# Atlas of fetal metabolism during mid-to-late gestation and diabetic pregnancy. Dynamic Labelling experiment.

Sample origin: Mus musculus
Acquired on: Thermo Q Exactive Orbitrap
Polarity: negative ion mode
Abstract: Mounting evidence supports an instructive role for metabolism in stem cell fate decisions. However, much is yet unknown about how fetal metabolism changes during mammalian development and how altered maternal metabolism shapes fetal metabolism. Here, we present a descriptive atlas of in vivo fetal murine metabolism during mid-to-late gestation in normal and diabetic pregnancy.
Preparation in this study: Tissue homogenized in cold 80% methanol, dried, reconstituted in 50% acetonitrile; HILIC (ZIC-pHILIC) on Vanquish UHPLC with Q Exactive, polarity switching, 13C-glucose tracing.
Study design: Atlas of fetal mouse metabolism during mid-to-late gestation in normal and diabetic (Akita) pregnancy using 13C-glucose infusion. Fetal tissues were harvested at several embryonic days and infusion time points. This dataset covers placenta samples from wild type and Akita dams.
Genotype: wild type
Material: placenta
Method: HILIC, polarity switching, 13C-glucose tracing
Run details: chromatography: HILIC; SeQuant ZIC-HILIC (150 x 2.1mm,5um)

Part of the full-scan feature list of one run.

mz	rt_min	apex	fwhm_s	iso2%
114.018	5.65	5.3e4	43	-
204.976	5.65	5.1e4	16	-
224.012	5.65	4.8e4	26	-
177.039	5.65	2.7e4	13	-
152.994	5.65	2.1e4	26	-
220.992	5.65	2.1e4	13	-
114.957	5.65	1.2e4	65	-
226.976	5.70	1.4e5	13	-
325.039	5.70	9.8e4	13	-
191.055	5.70	8.3e4	13	-
166.012	5.70	4.7e4	20	-
211.083	5.70	3.5e4	20	-
114.058	5.70	2.8e4	16	-
114.050	5.70	2.5e4	13	-
201.123	5.70	2.4e4	20	-
157.010	5.70	2.4e4	20	-
159.076	5.70	2.2e4	13	-
232.093	5.70	1.9e4	47	-
131.070	5.70	1.1e4	71	-
299.258	5.70	9.1e3	23	-
111.007	5.75	1.7e5	23	-
318.060	5.75	1.5e5	13	-
117.018	5.75	1.5e5	16	-
96.921	5.75	1.5e5	13	-
152.882	5.75	1.3e5	13	-
90.934	5.75	1.2e5	16	-
226.011	5.75	1.2e5	20	-
136.890	5.75	1.0e5	20	-
98.965	5.75	9.0e4	16	-
132.866	5.75	8.1e4	23	-
194.984	5.75	7.7e4	16	-
187.037	5.75	7.2e4	13	-
74.960	5.75	6.0e4	20	-
417.178	5.75	5.6e4	23	-
124.987	5.75	5.5e4	55	-
154.879	5.75	4.8e4	13	-
228.008	5.75	4.7e4	16	-
135.893	5.75	4.4e4	20	-
113.950	5.75	3.5e4	13	-
142.050	5.75	3.5e4	38	-
